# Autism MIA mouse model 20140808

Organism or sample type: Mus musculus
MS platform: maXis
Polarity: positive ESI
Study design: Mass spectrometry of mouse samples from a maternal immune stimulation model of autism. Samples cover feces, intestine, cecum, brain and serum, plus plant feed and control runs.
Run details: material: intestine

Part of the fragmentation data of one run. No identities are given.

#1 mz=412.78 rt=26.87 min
# high
142.13 / 145.05 / 157.54 / 163.14 / 178.06 / 216.66 / 231.13 / 274.90 / 299.14 / 321.20 / 322.01 / 325.08 / 325.21 / 329.46 / 329.86 / 332.85 / 338.93 / 339.22 / 340.24 / 342.16 / 348.40 / 352.85 / 356.87 / 356.94 / 357.23 / 363.21 / 365.15 / 379.27 / 381.78 / 386.54 / 387.88 / 388.89 / 389.22 / 406.25 / 409.81 / 412.78

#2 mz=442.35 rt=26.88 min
# high
97.01 / 136.92 / 161.14 / 163.02 / 253.46 / 271.12 / 276.89 / 287.27 / 293.62 / 298.87 / 300.29 / 322.22 / 328.88 / 336.88 / 339.06 / 341.13 / 342.25 / 345.15 / 345.57 / 347.89 / 353.21 / 364.47 / 371.21 / 376.86 / 387.05 / 390.34 / 392.28 / 392.82 / 392.87 / 394.35 / 396.87 / 403.00 / 404.88 / 408.78 / 430.09 / 442.36

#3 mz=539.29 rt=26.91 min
# high
135.06 / 187.71 / 225.09 / 352.13 / 394.79 / 396.35 / 410.86 / 411.36 / 415.24 / 430.84 / 442.60 / 455.21 / 456.70 / 456.80 / 459.24 / 463.82 / 484.31 / 489.48 / 490.83 / 494.80 / 498.48 / 498.99 / 505.36 / 507.51 / 507.99 / 512.32 / 513.32 / 519.22 / 520.26 / 522.24 / 528.22 / 536.34 / 537.36 / 537.41 / 539.26 / 539.29

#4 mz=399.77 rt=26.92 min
# high
57.16 / 145.01 / 163.01 / 184.08 / 226.60 / 275.65 / 289.14 / 291.41 / 293.57 / 294.90 / 295.21 / 311.21 / 319.20 / 321.20 / 322.22 / 323.01 / 327.86 / 332.94 / 338.22 / 339.22 / 341.24 / 346.86 / 349.35 / 350.86 / 354.88 / 357.22 / 363.14 / 365.92 / 374.15 / 377.73 / 378.23 / 389.17 / 390.62 / 396.94 / 398.25 / 399.95

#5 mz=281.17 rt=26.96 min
# high
57.30 / 115.07 / 121.10 / 125.98 / 132.38 / 136.93 / 147.26 / 156.89 / 192.96 / 194.91 / 200.89 / 201.63 / 203.94 / 204.15 / 219.12 / 221.94 / 222.10 / 228.89 / 229.41 / 229.66 / 234.89 / 237.16 / 237.96 / 239.11 / 241.95 / 247.24 / 252.91 / 253.84 / 260.92 / 261.41 / 261.62 / 262.63 / 265.91 / 269.92 / 270.42 / 281.17

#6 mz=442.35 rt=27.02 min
# high
123.12 / 145.04 / 250.58 / 287.20 / 293.96 / 355.12 / 357.39 / 413.20 / 418.83 / 419.85 / 425.22 / 439.22 / 440.75 / 442.35
# mid
109.10 / 144.10 / 162.95 / 202.01 / 277.67 / 291.48 / 297.86 / 302.17 / 307.38 / 322.21 / 337.20 / 338.83 / 339.17 / 343.85 / 352.87 / 365.28 / 367.20 / 369.00 / 379.83 / 389.02 / 442.00 / 442.43

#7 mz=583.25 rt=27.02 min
# high
239.12 / 251.11 / 270.14 / 283.10 / 297.13 / 343.12 / 414.17 / 414.55 / 416.33 / 418.21 / 457.86 / 490.14 / 521.75 / 534.41 / 583.25
# mid
146.98 / 155.01 / 241.43 / 252.12 / 289.13 / 299.14 / 325.14 / 344.12 / 345.15 / 367.31 / 369.14 / 392.84 / 402.20 / 469.33 / 475.82 / 490.21 / 495.21 / 534.77 / 550.51 / 557.26 / 568.27

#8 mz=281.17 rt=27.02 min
# high
260.91 / 269.93 / 281.18
# mid
50.39 / 53.93 / 72.30 / 93.88 / 100.97 / 103.27 / 134.94 / 136.93 / 137.49 / 165.09 / 171.06 / 172.06 / 174.13 / 178.93 / 190.54 / 190.94 / 194.91 / 198.30 / 208.13 / 214.02 / 214.92 / 222.54 / 224.89 / 234.91 / 250.93 / 252.91 / 257.94 / 261.42 / 262.12 / 268.62 / 279.19 / 279.28 / 280.90

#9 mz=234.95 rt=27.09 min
# high
104.96 / 106.75 / 119.09 / 131.05 / 134.94 / 150.91 / 150.97 / 155.94 / 162.23 / 167.96 / 168.97 / 173.93 / 174.53 / 175.09 / 175.31 / 182.09 / 182.94 / 183.44 / 185.45 / 198.91 / 198.93 / 200.42 / 202.12 / 203.91 / 203.94 / 206.04 / 207.97 / 209.94 / 210.97 / 212.45 / 213.92 / 214.47 / 216.93 / 223.96 / 231.94 / 232.09

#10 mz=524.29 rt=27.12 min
# high
106.05 / 109.10 / 148.02 / 154.94 / 325.84 / 328.86 / 339.28 / 339.32 / 340.29 / 341.30 / 342.93 / 350.40 / 360.00 / 385.27 / 412.50 / 421.28 / 433.81 / 440.94 / 461.81 / 463.25 / 465.84 / 467.12 / 471.72 / 480.48 / 481.74 / 483.66 / 484.28 / 485.47 / 498.49 / 498.98 / 503.34 / 505.29 / 507.51 / 521.39 / 522.36 / 524.28

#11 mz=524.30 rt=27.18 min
# high
98.98 / 112.78 / 128.27 / 132.09 / 140.14 / 170.00 / 201.20 / 235.05 / 265.59 / 277.15 / 334.28 / 339.32 / 340.29 / 341.31 / 342.31 / 358.62 / 362.31 / 366.33 / 382.13 / 401.17 / 426.89 / 437.38 / 442.47 / 457.81 / 473.71 / 491.47 / 492.80 / 498.50 / 498.92 / 498.99 / 504.29 / 507.28 / 507.44 / 508.00 / 508.30 / 517.02

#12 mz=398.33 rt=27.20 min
# high
337.21 / 339.21 / 398.33
# mid
46.70 / 97.07 / 135.11 / 138.53 / 186.09 / 232.00 / 241.97 / 256.13 / 263.10 / 270.64 / 275.99 / 280.66 / 290.90 / 299.13 / 309.90 / 312.63 / 313.21 / 320.08 / 326.10 / 327.87 / 329.87 / 332.82 / 337.41 / 339.26 / 347.86 / 356.81 / 358.80 / 360.26 / 371.85 / 374.20 / 378.27 / 381.33 / 384.92

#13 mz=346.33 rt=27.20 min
# high
183.07 / 231.67 / 244.87 / 250.14 / 282.33 / 285.24 / 300.29 / 301.11 / 310.33 / 310.90 / 316.11 / 324.75 / 335.12 / 346.33
# mid
133.10 / 134.93 / 186.10 / 194.95 / 215.15 / 239.25 / 246.93 / 248.92 / 258.10 / 275.07 / 281.85 / 294.97 / 301.63 / 307.23 / 310.31 / 324.11 / 329.31 / 330.65 / 334.25 / 334.39 / 339.24 / 344.33

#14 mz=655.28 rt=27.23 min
# high
59.77 / 120.04 / 139.62 / 158.96 / 213.80 / 237.15 / 238.10 / 271.14 / 297.12 / 298.13 / 299.20 / 341.32 / 388.16 / 402.24 / 409.09 / 443.19 / 450.18 / 482.79 / 519.81 / 523.23 / 554.69 / 557.03 / 557.95 / 559.39 / 561.00 / 566.23 / 566.26 / 570.77 / 577.17 / 581.50 / 584.26 / 601.28 / 601.70 / 651.33 / 655.27 / 655.37

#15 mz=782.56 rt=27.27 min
# high
146.98 / 184.07 / 462.30
# mid
50.45 / 66.27 / 77.70 / 180.10 / 186.37 / 309.11 / 310.12 / 365.30 / 387.28 / 423.31 / 454.78 / 459.23 / 499.14 / 522.34 / 578.53 / 583.26 / 599.48 / 600.48 / 605.25 / 648.80 / 666.78 / 668.84 / 720.99 / 723.49 / 740.74 / 757.54 / 760.59 / 772.91 / 778.43 / 780.55 / 780.59 / 782.55 / 782.59

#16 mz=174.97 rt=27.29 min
# high
87.83 / 88.43 / 106.99 / 117.00 / 118.93 / 120.95 / 121.10 / 125.99 / 126.95 / 133.99 / 134.94 / 134.97 / 135.12 / 135.98 / 136.08 / 136.94 / 138.95 / 139.49 / 140.96 / 141.96 / 149.06 / 152.08 / 152.95 / 153.00 / 156.96 / 156.99 / 158.01 / 161.98 / 163.11 / 163.58 / 164.48 / 165.47 / 166.96 / 174.97 / 174.99 / 175.12

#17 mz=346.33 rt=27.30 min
# high
90.83 / 127.39 / 160.11 / 161.14 / 163.15 / 171.11 / 234.90 / 235.00 / 238.08 / 279.07 / 289.05 / 292.98 / 299.70 / 302.02 / 302.94 / 306.34 / 308.65 / 310.32 / 314.74 / 317.44 / 323.74 / 324.42 / 325.25 / 326.65 / 328.32 / 330.13 / 335.67 / 343.98 / 346.33 / 346.38
# mid
269.93 / 274.06 / 280.30 / 309.25 / 324.13 / 328.10

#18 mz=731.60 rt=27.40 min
# high
178.06 / 184.07 / 184.10 / 264.17 / 415.01 / 498.31 / 684.27 / 685.29 / 727.44 / 731.60
# mid
312.24 / 411.58 / 412.27 / 412.98 / 455.29 / 537.05 / 539.23 / 548.48 / 644.84 / 650.71 / 681.85 / 689.06 / 698.69 / 728.51 / 731.30 / 731.51 / 731.74
# low
331.96 / 372.55 / 386.80 / 402.95 / 484.79 / 604.39

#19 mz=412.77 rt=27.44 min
# high
104.11 / 166.37 / 170.04 / 222.02 / 227.13 / 228.98 / 239.24 / 256.64 / 260.14 / 266.27 / 288.15 / 296.89 / 299.13 / 299.16 / 307.06 / 311.18 / 313.21 / 329.81 / 336.88 / 337.20 / 338.10 / 339.22 / 340.22 / 341.23 / 345.25 / 350.87 / 356.86 / 357.11 / 357.23 / 365.05 / 367.17 / 375.18 / 388.89 / 402.15 / 410.25 / 412.67

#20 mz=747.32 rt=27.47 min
# high
184.07 / 226.11 / 266.12 / 388.21 / 407.20 / 461.19 / 462.17 / 478.32 / 572.29 / 640.75 / 692.21 / 706.38 / 731.65 / 747.32 / 747.34
# mid
224.13 / 241.13 / 320.96 / 335.15 / 385.27 / 425.27 / 444.19 / 453.17 / 462.27 / 503.09 / 572.25 / 602.53 / 624.76 / 626.62 / 630.67 / 658.99 / 660.98 / 665.01 / 702.79 / 711.10 / 747.47

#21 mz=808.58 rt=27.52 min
# high
125.00 / 146.98 / 184.08 / 186.49 / 252.64 / 356.11 / 359.44 / 541.30 / 564.48 / 605.53 / 623.35 / 626.57 / 627.55 / 702.35 / 718.71 / 730.02 / 733.63 / 737.69 / 745.66 / 749.52 / 751.52 / 755.82 / 756.41 / 763.66 / 772.72 / 790.69 / 808.50 / 808.59 / 808.72
# mid
473.66 / 603.57 / 626.50 / 638.26 / 667.73 / 716.80 / 794.69

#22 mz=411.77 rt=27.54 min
# high
82.31 / 84.24 / 157.88 / 167.06 / 168.21 / 181.03 / 189.18 / 226.44 / 271.66 / 272.54 / 287.14 / 293.09 / 306.23 / 307.08 / 335.13 / 339.22 / 340.22 / 343.20 / 345.21 / 348.36 / 348.41 / 356.14 / 356.37 / 357.20 / 363.89 / 367.08 / 370.87 / 371.26 / 373.90 / 374.00 / 382.67 / 393.02 / 393.17 / 399.66 / 401.81 / 402.14

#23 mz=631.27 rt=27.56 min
# high
107.71 / 150.05 / 155.08 / 195.10 / 234.46 / 240.13 / 267.40 / 318.11 / 345.15 / 346.16 / 386.61 / 486.04 / 523.30 / 605.04 / 610.72
# mid
184.06 / 273.54 / 285.12 / 291.88 / 299.13 / 300.14 / 346.19 / 347.14 / 428.13 / 440.80 / 511.32 / 531.80 / 536.22 / 555.77 / 580.74 / 581.22 / 597.95 / 614.27 / 617.48 / 626.40 / 631.23

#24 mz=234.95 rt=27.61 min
# high
116.94 / 122.06 / 138.97 / 151.86 / 152.06 / 173.94 / 179.11 / 180.85 / 182.72 / 184.12 / 184.97 / 187.95 / 191.94 / 198.93 / 200.94 / 201.13 / 202.45 / 202.63 / 203.22 / 205.45 / 205.96 / 206.00 / 208.95 / 216.94 / 217.45 / 221.43 / 222.95 / 223.94 / 224.46 / 226.09 / 230.93 / 232.45 / 232.59 / 234.95 / 235.13 / 235.25

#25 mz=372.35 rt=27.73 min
# high
72.85 / 102.71 / 123.05 / 129.09 / 134.71 / 153.00 / 189.01 / 202.18 / 242.19 / 258.04 / 264.99 / 270.28 / 271.28 / 284.14 / 286.88 / 298.59 / 304.40 / 308.91 / 310.89 / 312.20 / 315.03 / 322.91 / 327.14 / 329.39 / 332.11 / 333.44 / 348.15 / 354.88 / 355.92 / 362.62 / 368.86 / 369.85 / 370.25 / 372.23 / 372.30 / 372.35

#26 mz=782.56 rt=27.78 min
# high
67.77 / 117.58 / 125.00 / 146.98 / 167.23 / 170.22 / 181.71 / 184.08 / 185.07 / 185.09 / 196.95 / 273.26 / 387.17 / 400.21 / 479.32 / 575.52 / 577.53 / 579.51 / 590.76 / 597.48 / 597.52 / 599.51 / 629.78 / 635.16 / 635.43 / 637.76 / 665.37 / 666.11 / 722.77 / 724.51 / 731.17 / 732.72 / 754.20 / 775.26 / 782.38 / 782.58

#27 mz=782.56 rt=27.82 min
# high
184.07
# mid
59.97 / 104.10 / 106.93 / 108.31 / 116.46 / 125.00 / 144.07 / 146.98 / 152.92 / 156.25 / 161.13 / 185.13 / 186.03 / 240.22 / 265.25 / 365.21 / 450.68 / 478.34 / 551.32 / 552.44 / 562.72 / 569.18 / 575.51 / 597.55 / 599.50 / 604.91 / 641.34 / 653.19 / 680.98 / 724.52 / 744.10 / 754.39 / 780.05 / 782.57 / 782.83

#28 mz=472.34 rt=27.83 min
# high
172.95 / 200.07 / 235.16 / 252.88 / 266.06 / 279.85 / 302.89 / 306.19 / 309.91 / 317.18 / 326.09 / 344.13 / 348.85 / 351.26 / 354.72 / 355.15 / 359.05 / 361.13 / 365.12 / 367.94 / 371.16 / 392.80 / 397.85 / 400.87 / 405.15 / 426.05 / 426.59 / 436.75 / 438.20 / 446.87 / 451.61 / 451.88 / 470.16 / 470.34 / 472.34 / 472.40

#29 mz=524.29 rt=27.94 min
# high
106.05 / 173.02 / 184.08 / 244.15 / 257.05 / 274.18 / 288.05 / 340.28 / 348.03 / 366.86 / 385.88 / 386.28 / 409.88 / 438.63 / 441.17 / 462.64 / 465.22 / 468.10 / 476.81 / 484.52 / 489.48 / 495.74 / 498.49 / 498.56 / 504.35 / 507.50 / 508.17 / 508.49 / 509.50 / 524.28 / 524.32
# mid
229.96 / 328.62 / 341.31 / 421.27 / 488.01

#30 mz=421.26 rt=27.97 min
# high
134.08 / 135.04 / 136.98 / 173.01 / 195.10 / 239.12 / 241.97 / 263.27 / 281.18 / 289.87 / 295.20 / 320.10 / 327.35 / 339.22 / 342.83 / 343.22 / 353.47 / 362.11 / 362.89 / 365.38 / 367.00 / 378.39 / 382.47 / 387.58 / 391.13 / 392.60 / 396.83 / 399.77 / 400.14 / 403.85 / 405.03 / 407.80 / 409.28 / 409.87 / 418.10 / 421.25

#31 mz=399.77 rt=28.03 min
# high
95.09 / 133.05 / 140.54 / 158.91 / 166.64 / 210.98 / 272.89 / 299.14 / 300.15 / 308.64 / 311.20 / 312.25 / 319.19 / 321.62 / 325.08 / 330.92 / 331.59 / 337.07 / 337.21 / 338.22 / 338.36 / 339.22 / 343.22 / 355.09 / 357.23 / 360.13 / 361.11 / 372.74 / 374.89 / 377.72 / 378.27 / 379.12 / 386.82 / 391.24 / 397.33 / 399.78

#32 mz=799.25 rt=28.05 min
# high
146.99 / 325.07 / 337.08 / 338.07 / 338.11 / 345.12 / 355.10 / 361.12 / 373.10 / 467.26 / 570.23 / 583.01 / 607.49 / 622.18 / 623.38 / 624.21 / 624.24 / 641.22 / 642.23 / 644.37 / 664.22 / 711.23 / 724.47 / 755.22 / 784.28 / 799.24
# mid
85.07 / 299.13 / 336.89 / 341.16 / 594.93 / 605.52 / 624.22 / 633.14 / 660.27 / 755.26

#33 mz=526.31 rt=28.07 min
# high
109.11 / 122.03 / 135.12 / 159.46 / 173.03 / 246.22 / 260.06 / 299.14 / 308.29 / 319.94 / 324.32 / 339.23 / 339.30 / 341.30 / 342.31 / 343.10 / 354.88 / 386.27 / 392.58 / 400.13 / 407.48 / 412.58 / 430.11 / 465.31 / 465.65 / 466.67 / 467.34 / 477.88 / 484.81 / 489.71 / 501.12 / 503.33 / 504.11 / 506.37 / 507.50 / 516.74

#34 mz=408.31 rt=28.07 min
# high
100.93 / 121.11 / 144.91 / 155.99 / 215.03 / 216.98 / 276.98 / 287.35 / 300.89 / 313.22 / 320.42 / 321.18 / 337.54 / 338.20 / 339.23 / 349.88 / 352.87 / 358.29 / 364.93 / 368.90 / 369.87 / 370.88 / 371.16 / 372.44 / 378.35 / 383.10 / 383.13 / 388.25 / 388.90 / 390.85 / 394.28 / 395.21 / 396.36 / 405.27 / 406.27 / 408.31

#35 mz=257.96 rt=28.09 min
# high
47.64 / 103.08 / 116.00 / 124.00 / 133.10 / 135.11 / 155.02 / 158.54 / 177.40 / 198.93 / 208.95 / 214.93 / 215.92 / 216.92 / 232.92 / 234.93 / 234.95 / 235.95 / 236.94 / 241.95 / 246.13 / 252.94 / 254.96 / 256.08 / 256.16 / 256.30 / 256.33 / 257.95
# mid
215.63 / 218.56 / 218.94 / 223.94 / 236.91
# low
183.63 / 189.72

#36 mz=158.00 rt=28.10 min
# high
76.34 / 106.96 / 106.99 / 115.97 / 116.93 / 116.94 / 116.98 / 121.97 / 121.99 / 124.97 / 133.98 / 134.47 / 134.49 / 134.94 / 134.98 / 138.95 / 141.96 / 142.98 / 143.98 / 145.99
# mid
55.99 / 91.18 / 125.00 / 140.01 / 143.49 / 146.04

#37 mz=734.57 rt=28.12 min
# high
125.00 / 184.02 / 184.08 / 300.15 / 337.27 / 479.32 / 488.91 / 494.33 / 561.32 / 566.24 / 573.33 / 586.20 / 588.76 / 591.59 / 595.51 / 613.56 / 620.82 / 622.76 / 623.74 / 638.21 / 667.45 / 672.23 / 678.54 / 686.65 / 688.13 / 688.93 / 697.68 / 712.64 / 731.60 / 732.59 / 732.98 / 734.39 / 734.64
# mid
262.13 / 619.68 / 734.55

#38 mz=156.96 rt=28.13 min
# high
50.95 / 76.53 / 98.46 / 106.99 / 115.97 / 116.93 / 117.00 / 118.44 / 124.97 / 125.48 / 125.97 / 133.98 / 134.48 / 134.98 / 136.48 / 138.45 / 142.97 / 142.98 / 151.01 / 151.99 / 152.96 / 156.99
# mid
84.28 / 136.56
# low
54.93

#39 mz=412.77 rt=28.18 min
# high
53.62 / 115.42 / 156.35 / 214.01 / 225.10 / 239.23 / 252.60 / 262.16 / 266.10 / 271.19 / 292.92 / 307.24 / 319.19 / 321.21 / 321.24 / 323.36 / 325.83 / 329.24 / 335.58 / 336.01 / 339.22 / 344.90 / 356.13 / 357.23 / 358.23 / 362.21 / 368.18 / 368.88 / 390.77 / 391.30 / 392.03 / 393.64 / 395.50 / 395.62 / 412.50 / 412.78

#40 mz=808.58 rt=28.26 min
# high
146.99 / 175.09 / 184.07 / 214.20 / 300.13 / 329.24 / 344.12 / 385.27 / 424.23 / 477.22 / 498.24 / 611.92 / 615.97 / 621.05 / 624.42 / 624.48 / 624.51 / 625.51 / 626.52 / 628.24 / 628.54 / 629.34 / 656.73 / 712.74 / 742.76 / 746.71 / 749.53 / 751.51 / 787.84 / 789.64 / 805.26 / 805.29 / 806.56 / 806.67 / 808.57 / 808.71
